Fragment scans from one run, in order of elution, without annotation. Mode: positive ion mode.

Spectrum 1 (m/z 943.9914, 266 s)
330.195 56
353.067 59
464.921 64
547.074 62
561.179 55
720.356 83
785.128 82
846.914 62
879.917 22
882.266 42
921.989 43
942.358 71
943.994 999

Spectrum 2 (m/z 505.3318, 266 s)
263.114 60
315.182 121
321.222 119
337.278 97
404.149 48
445.206 58
461.146 72
471.097 58
505.331 999

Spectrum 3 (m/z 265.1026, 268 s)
111.119 160
176.987 101
265.105 999

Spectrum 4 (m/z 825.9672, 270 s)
177.985 122
187.094 69
227.913 79
245.887 77
256.923 84
265.899 76
337.901 140
399.175 68
416.890 79
420.933 90
431.932 98
471.909 81
579.936 79
581.943 69
583.881 92
584.924 77
693.918 74
825.967 999

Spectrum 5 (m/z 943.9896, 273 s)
187.063 105
324.127 74
393.977 56
473.249 62
477.008 54
488.423 65
581.237 50
599.253 64
624.345 73
645.004 53
686.684 109
688.770 73
790.891 48
819.952 95
883.355 60
896.972 64
939.488 53
943.993 999

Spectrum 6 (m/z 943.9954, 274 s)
202.109 83
289.067 83
322.995 97
349.192 99
424.478 95
525.176 83
622.037 72
626.200 97
665.316 93
757.003 73
826.859 66
842.850 30
872.839 40
873.301 89
902.939 64
909.065 36
941.480 30
943.986 999

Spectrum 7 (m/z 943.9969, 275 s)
213.111 100
267.037 122
279.084 98
326.260 61
389.099 84
424.467 73
458.986 73
504.943 91
524.996 86
577.671 39
588.209 31
600.163 75
729.034 82
826.648 52
943.992 999

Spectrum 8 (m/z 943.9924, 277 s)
287.141 116
385.405 26
386.218 32
532.173 95
735.007 61
772.974 87
788.905 81
868.847 51
882.238 51
887.458 99
908.099 37
922.012 63
927.966 35
943.986 999

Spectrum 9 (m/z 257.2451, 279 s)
87.043 162
135.113 148
171.161 128
201.190 213
206.190 170
222.860 105
257.242 999

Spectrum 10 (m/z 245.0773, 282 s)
169.093 174
204.020 51
238.265 94
238.918 48
245.078 999

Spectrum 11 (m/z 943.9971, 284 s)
129.053 90
217.098 68
221.185 49
225.011 64
328.859 39
358.886 47
420.802 99
424.364 114
447.124 121
459.197 41
556.745 41
595.970 51
601.385 80
635.417 178
640.031 34
770.792 86
806.891 60
943.992 999

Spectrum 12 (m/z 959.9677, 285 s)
113.060 125
303.990 90
370.866 88
477.786 139
478.977 83
510.218 79
545.965 97
583.303 83
724.028 88
747.320 88
750.972 155
781.149 88
810.789 69
839.438 81
840.845 69
957.822 81
957.992 335
959.969 999

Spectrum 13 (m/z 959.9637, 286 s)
139.047 179
263.093 163
264.132 106
270.130 115
355.934 96
489.988 125
530.235 173
565.964 135
591.258 118
601.929 170
715.970 93
805.986 109
825.985 90
826.591 74
867.945 96
903.048 144
957.994 195
959.976 999

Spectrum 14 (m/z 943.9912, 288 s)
127.028 115
177.107 73
233.109 68
331.192 29
345.004 57
504.246 51
530.733 39
534.255 69
619.464 117
654.945 68
672.845 66
785.859 81
856.027 39
870.564 25
878.274 68
905.364 49
928.695 68
943.998 999

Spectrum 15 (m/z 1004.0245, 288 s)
200.055 97
254.161 141
359.163 147
403.123 108
426.997 108
520.860 69
528.753 144
545.949 125
566.940 77
648.768 160
662.861 86
805.058 75
821.357 86
943.773 69
943.990 999
944.973 188
945.047 205
948.860 127

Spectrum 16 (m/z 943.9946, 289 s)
226.193 107
354.013 96
472.137 96
474.128 49
494.162 118
494.790 33
496.910 64
525.008 31
582.270 45
622.027 69
678.220 27
686.293 27
825.959 49
841.857 58
943.982 999

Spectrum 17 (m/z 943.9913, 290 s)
199.091 68
275.010 123
361.263 72
422.194 101
479.145 72
492.837 92
498.810 50
541.285 95
644.007 121
712.745 35
738.432 72
885.911 51
929.627 20
944.004 999

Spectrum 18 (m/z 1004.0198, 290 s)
282.969 117
308.180 114
346.970 191
371.069 132
383.141 108
398.881 155
424.953 114
456.150 120
456.213 81
591.293 105
819.393 147
838.973 117
922.848 114
943.855 132
943.985 999
944.992 371
945.988 117
968.972 126

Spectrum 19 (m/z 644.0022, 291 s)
218.969 39
317.220 72
337.171 95
363.153 72
415.228 73
427.053 56
450.927 81
459.942 128
522.991 87
567.030 56
600.138 72
605.010 89
605.252 60
644.011 999

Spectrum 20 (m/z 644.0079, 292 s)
252.131 193
252.820 156
270.868 117
273.121 100
289.049 140
303.015 100
321.206 128
459.917 106
574.625 81
578.739 56
583.999 114
642.042 100
644.008 999

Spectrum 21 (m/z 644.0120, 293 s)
178.044 170
257.096 121
375.008 170
487.703 197
551.500 102
582.062 166
591.333 132
595.153 106
599.044 91
603.008 185
605.476 79
607.869 193
622.024 98
644.007 999

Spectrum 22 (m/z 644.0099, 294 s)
309.002 139
381.041 198
390.859 174
450.968 127
497.003 190
547.065 174
605.503 123
644.013 999

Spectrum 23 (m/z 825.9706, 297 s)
244.066 122
245.885 133
261.905 86
266.868 91
301.929 69
317.893 121
336.872 82
356.890 93
449.925 75
470.911 78
482.927 78
501.287 94
511.919 115
581.951 118
583.887 82
693.915 69
693.966 221
825.967 999

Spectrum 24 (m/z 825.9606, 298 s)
247.927 85
254.936 136
263.897 77
269.905 134
278.029 81
315.907 72
327.155 89
337.900 89
338.191 91
338.900 85
377.920 123
449.895 125
478.958 85
523.961 106
693.953 74
739.433 89
785.863 136
825.970 999

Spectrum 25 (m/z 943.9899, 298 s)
198.088 74
217.137 57
252.904 61
284.011 108
321.125 53
349.004 103
415.117 53
497.256 51
500.905 46
516.161 43
715.068 46
725.269 66
762.874 53
877.737 47
926.241 55
941.277 51
941.521 35
943.986 999

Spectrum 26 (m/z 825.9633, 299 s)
229.925 126
241.903 130
245.893 228
247.926 123
256.960 87
263.899 100
288.972 128
359.045 71
447.922 74
449.894 98
459.176 78
469.916 104
546.864 74
600.165 72
602.941 72
695.943 121
775.485 93
825.968 999

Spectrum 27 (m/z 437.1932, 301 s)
194.882 102
204.804 76
258.971 127
311.977 121
331.219 66
437.192 999

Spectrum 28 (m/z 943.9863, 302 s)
303.165 72
383.858 47
427.230 87
501.851 51
573.843 132
637.873 80
738.000 74
773.928 76
828.903 65
837.895 80
943.992 999

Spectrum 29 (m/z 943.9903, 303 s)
155.068 150
351.132 90
352.125 73
402.784 114
434.975 84
453.938 47
492.877 109
577.191 114
628.110 58
660.362 116
660.824 64
679.375 73
708.857 54
772.948 49
830.476 66
873.838 43
885.605 79
943.998 999

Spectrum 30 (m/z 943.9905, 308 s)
436.186 68
444.837 107
453.191 87
471.131 68
471.913 43
491.054 23
507.853 36
537.482 68
633.982 90
665.105 92
669.478 45
684.053 96
777.795 87
878.933 77
883.923 90
902.040 62
943.996 999

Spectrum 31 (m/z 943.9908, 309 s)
175.085 172
244.989 99
266.984 105
337.191 114
354.942 70
455.224 137
466.906 143
560.735 122
755.687 93
896.487 61
943.997 999

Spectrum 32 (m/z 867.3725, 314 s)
453.167 999
454.167 262
455.161 130

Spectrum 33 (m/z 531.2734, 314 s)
103.058 68
111.043 99
119.086 999
120.088 109
133.061 156
156.087 102
199.107 68
235.151 52
247.130 88
263.133 323
275.037 68
307.114 129
317.197 41
335.187 48
397.149 86
397.190 133
531.272 461

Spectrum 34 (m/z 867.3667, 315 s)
395.216 45
437.216 41
453.167 999
454.171 362
455.173 166

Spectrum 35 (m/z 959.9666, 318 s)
215.109 101
320.929 136
335.896 152
345.010 161
487.912 114
520.178 171
612.850 250
666.948 111
693.928 104
709.994 101
826.470 114
902.668 120
913.275 130
923.052 171
956.984 136
957.885 161
957.980 221
959.976 999

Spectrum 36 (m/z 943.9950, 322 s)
115.954 227
132.980 232
199.093 159
281.861 100
290.878 263
298.848 154
306.923 277
547.035 236
585.018 100
709.775 327
712.971 218
744.776 109
853.047 241
860.066 204
880.318 54
943.990 999

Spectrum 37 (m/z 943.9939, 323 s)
168.939 70
209.064 46
226.952 70
454.913 131
491.148 64
523.461 72
789.112 52
865.389 50
885.769 38
922.116 62
943.995 999

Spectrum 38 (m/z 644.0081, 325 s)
200.943 107
251.021 130
334.211 146
338.232 163
355.790 143
387.085 166
388.062 60
388.159 43
389.980 110
528.880 110
607.017 170
644.012 999

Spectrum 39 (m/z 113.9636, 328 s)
113.941 255
113.961 646
114.054 803
114.089 999

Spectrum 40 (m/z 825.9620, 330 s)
201.121 106
225.933 83
245.893 83
263.899 148
274.937 136
275.904 113
285.904 90
340.918 102
367.955 94
377.912 102
431.936 131
452.934 119
469.914 209
545.961 115
675.987 111
693.954 142
721.056 106
825.971 999

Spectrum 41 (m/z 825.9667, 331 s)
129.102 211
167.020 176
175.983 150
208.011 142
243.901 160
244.906 131
245.891 134
254.926 179
339.890 171
411.933 182
449.897 163
469.927 315
471.924 166
561.917 150
583.926 187
693.925 187
694.938 211
825.964 999

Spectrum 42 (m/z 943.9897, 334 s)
95.085 187
189.070 240
232.919 130
293.017 130
355.371 169
437.176 125
522.211 145
532.184 136
590.813 113
621.995 107
636.000 172
663.050 142
677.977 133
720.797 151
841.042 157
902.631 95
940.817 107
943.984 999

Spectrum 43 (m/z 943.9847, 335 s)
274.895 203
274.969 119
324.931 119
332.949 234
480.486 140
515.237 101
614.978 112
810.396 77
816.035 143
843.964 84
901.000 77
943.990 999

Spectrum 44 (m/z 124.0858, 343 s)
84.042 35
115.962 115
124.088 999

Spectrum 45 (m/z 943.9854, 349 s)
307.151 94
363.266 80
370.820 94
384.058 129
396.759 116
403.831 91
441.035 113
495.105 94
540.776 66
623.267 85
658.024 129
752.899 116
767.033 69
822.959 52
883.033 33
898.545 121
901.025 74
943.985 999

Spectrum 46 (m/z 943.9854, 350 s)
219.038 97
272.969 100
302.826 71
525.023 90
612.865 78
664.052 64
701.126 29
827.073 81
900.956 83
902.998 83
905.391 90
943.983 999

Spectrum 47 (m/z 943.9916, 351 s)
323.122 54
331.169 82
467.043 94
602.848 92
645.027 116
704.986 52
732.327 84
895.063 42
943.999 999

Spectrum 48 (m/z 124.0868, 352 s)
81.069 156
113.962 149
124.086 999

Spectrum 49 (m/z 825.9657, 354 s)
231.064 212
245.907 155
266.873 198
293.890 184
302.937 141
338.207 194
339.907 169
419.000 152
490.885 131
503.812 169
540.271 145
561.927 219
644.083 148
693.946 159
711.912 134
740.460 194
740.892 141
825.960 999

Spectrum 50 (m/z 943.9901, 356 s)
294.934 105
357.116 77
407.198 43
428.828 149
433.072 58
491.217 75
524.462 90
568.660 88
709.886 71
737.834 97
761.030 110
768.473 56
940.265 39
940.467 47
943.988 999

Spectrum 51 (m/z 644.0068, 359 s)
262.918 884
358.959 615
437.182 999
499.084 346
517.888 749
547.720 500
553.497 826
577.052 845
595.123 787
605.013 653
621.080 960

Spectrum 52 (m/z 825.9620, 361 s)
199.068 84
219.081 128
243.895 104
249.895 87
252.926 136
254.922 104
258.156 91
263.897 119
313.027 128
329.971 74
359.920 91
373.931 63
436.102 78
470.930 91
479.240 71
563.912 112
581.919 87
825.971 999

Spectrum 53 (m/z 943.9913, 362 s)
172.044 243
253.832 999
308.901 675
321.234 567
324.141 918
360.019 635
514.614 486
610.351 607
655.057 594
773.220 567
780.927 405
841.073 446
864.956 526
905.460 311
917.830 392
931.425 270

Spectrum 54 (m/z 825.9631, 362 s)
237.048 100
241.950 151
245.884 85
266.867 134
268.876 100
287.184 115
319.935 95
330.170 112
351.974 115
357.917 98
365.972 78
449.919 104
601.947 123
693.959 119
695.945 104
790.006 91
823.044 83
825.971 999

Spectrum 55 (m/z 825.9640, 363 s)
217.006 203
219.140 154
245.901 120
264.960 137
274.865 176
321.930 159
408.893 105
469.906 142
484.959 105
485.932 103
581.923 137
582.455 115
583.941 205
626.859 100
674.629 100
734.431 103
816.333 103
825.974 999

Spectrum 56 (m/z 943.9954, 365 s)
317.212 75
356.934 58
501.287 58
551.503 93
673.065 108
843.310 44
905.372 71
907.216 42
943.991 999

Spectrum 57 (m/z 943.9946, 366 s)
198.972 90
241.095 58
252.876 94
325.176 107
328.049 86
485.112 35
512.239 81
540.246 42
860.380 115
874.989 88
886.459 25
900.874 27
943.987 999

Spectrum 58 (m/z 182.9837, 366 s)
101.953 232
107.083 55
113.967 187
123.060 91
124.955 404
141.956 999
155.967 222
159.969 686
177.977 242
179.108 187

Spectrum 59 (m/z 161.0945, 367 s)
90.945 134
129.955 246
131.968 159
161.093 999

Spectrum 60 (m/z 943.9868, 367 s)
129.105 105
293.096 96
296.055 66
385.229 45
419.164 129
426.004 126
428.808 120
451.039 81
518.179 159
524.454 132
787.978 108
906.273 105
943.998 999

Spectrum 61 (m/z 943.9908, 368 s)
133.967 52
158.047 31
496.293 63
537.507 43
565.262 31
604.947 67
703.940 32
768.463 26
795.461 34
850.035 32
899.041 37
921.175 35
924.979 43
943.995 999

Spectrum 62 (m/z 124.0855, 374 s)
123.075 89
124.034 86
124.086 999

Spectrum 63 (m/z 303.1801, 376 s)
171.014 200
219.083 137
222.114 135
223.100 143
238.095 46
243.132 115
285.170 135
297.874 155
301.239 117
303.181 999

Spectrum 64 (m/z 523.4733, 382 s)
137.128 68
185.122 84
251.046 99
256.122 106
265.102 89
319.937 102
433.189 51
442.831 67
480.986 126
523.474 999

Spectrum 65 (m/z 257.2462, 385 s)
80.947 779
111.067 382
131.103 602
164.149 999
220.886 705
239.224 867

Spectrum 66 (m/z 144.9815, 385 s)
121.946 74
121.968 604
123.972 124
131.960 127
144.983 999

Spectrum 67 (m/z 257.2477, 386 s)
97.068 819
117.090 196
201.144 917
215.184 901
241.212 999

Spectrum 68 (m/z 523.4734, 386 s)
95.085 265
111.152 44
115.119 34
123.113 146
194.889 180
225.220 174
269.818 134
369.018 84
476.901 140
523.477 999

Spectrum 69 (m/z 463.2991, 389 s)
215.089 85
296.258 60
297.016 71
338.167 64
389.254 67
400.169 87
400.297 87
425.223 81
457.791 113
461.049 62
463.303 999

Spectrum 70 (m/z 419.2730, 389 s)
115.074 100
221.057 109
232.085 155
333.137 100
356.783 125
400.322 112
413.217 200
419.274 999

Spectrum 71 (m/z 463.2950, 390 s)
156.076 157
238.060 199
293.197 140
294.091 137
313.234 108
321.938 78
364.996 166
400.012 78
415.278 104
422.815 137
463.298 999

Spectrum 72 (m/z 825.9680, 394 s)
166.019 150
227.927 137
247.888 236
268.920 122
274.924 114
354.228 145
419.902 142
431.936 102
456.939 165
470.891 84
498.215 84
523.951 150
538.145 104
582.924 132
693.880 92
693.945 214
715.279 99
825.957 999

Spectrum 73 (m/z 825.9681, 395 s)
237.184 133
261.063 85
263.897 110
292.273 117
303.150 94
330.904 89
364.980 112
497.183 119
570.871 94
573.397 94
583.932 124
712.961 92
767.444 92
767.493 209
783.940 128
789.275 115
823.007 119
825.970 999

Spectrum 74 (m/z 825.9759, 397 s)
200.911 248
247.893 154
249.921 158
272.910 180
284.897 176
315.222 237
356.884 139
369.222 165
376.878 222
379.018 150
467.916 270
561.886 165
581.938 225
583.937 161
678.980 188
693.954 139
767.526 158
825.969 999

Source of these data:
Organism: Staphylococcus aureus
MS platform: maXis
Material: bacterial isolate extract
Extract: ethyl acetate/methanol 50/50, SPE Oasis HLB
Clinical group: atopic dermatitis
Title: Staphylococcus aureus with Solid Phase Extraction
